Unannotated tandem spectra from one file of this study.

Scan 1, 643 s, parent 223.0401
S >30%	223.0400
W <10%	195.0451
